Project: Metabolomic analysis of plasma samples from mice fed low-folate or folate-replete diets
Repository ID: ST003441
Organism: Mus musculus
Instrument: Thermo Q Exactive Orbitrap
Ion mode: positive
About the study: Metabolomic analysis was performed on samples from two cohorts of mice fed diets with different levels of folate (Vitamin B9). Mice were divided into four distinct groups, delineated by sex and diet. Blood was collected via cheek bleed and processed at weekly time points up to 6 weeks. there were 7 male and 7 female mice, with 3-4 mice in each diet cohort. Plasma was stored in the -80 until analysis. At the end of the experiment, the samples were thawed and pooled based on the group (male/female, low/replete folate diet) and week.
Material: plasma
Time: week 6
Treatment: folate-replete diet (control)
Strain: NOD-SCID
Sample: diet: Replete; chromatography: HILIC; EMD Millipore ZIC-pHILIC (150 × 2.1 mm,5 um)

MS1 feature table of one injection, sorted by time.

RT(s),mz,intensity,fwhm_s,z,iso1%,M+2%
161,223.071,9.2e4,7,-,-,-
162,253.082,4.1e5,29,-,-,-
162,495.328,1.7e5,7,-,-,-
162,149.060,1.4e5,26,-,-,-
162,173.117,1.2e5,13,-,-,-
162,256.175,1.1e5,7,-,-,-
162,796.524,9.5e4,9,-,-,-
163,206.139,1.0e6,18,1,12,-
163,156.138,1.5e5,56,-,-,-
163,226.090,1.3e5,17,-,-,-
163,89.729,9.7e4,17,-,-,-
164,240.060,9.0e5,26,1,14,-
164,221.037,6.5e5,30,-,-,-
164,205.090,3.4e5,31,-,-,-
164,805.553,1.2e5,17,-,-,-
164,141.091,1.1e5,6,-,-,-
164,242.085,1.1e5,8,-,-,-
164,175.148,9.9e4,20,-,-,-
164,186.058,8.9e4,9,-,-,-
165,212.084,3.3e5,31,-,-,-
165,190.108,1.5e5,7,-,-,-
165,358.207,1.1e5,20,-,-,-
165,175.090,9.8e4,14,-,-,-
166,193.042,7.2e5,26,-,-,-
166,132.102,6.4e5,17,-,-,-
166,127.039,4.5e5,11,-,-,-
166,253.191,3.8e5,15,-,-,-
166,815.695,1.7e5,31,-,-,-
166,132.045,1.7e5,9,-,-,-
166,88.039,1.4e5,21,-,-,-
166,300.180,1.1e5,9,-,-,-
168,257.149,3.8e5,198,-,-,-
168,85.065,3.6e5,9,-,-,-
168,186.076,2.9e5,34,-,-,-
168,90.066,1.9e5,9,-,-,-
168,103.087,1.8e5,6,-,-,-
168,202.259,1.3e5,8,-,-,-
168,128.082,1.1e5,5,-,-,-
168,229.155,1.0e5,8,-,-,-
168,137.096,9.9e4,23,-,-,-
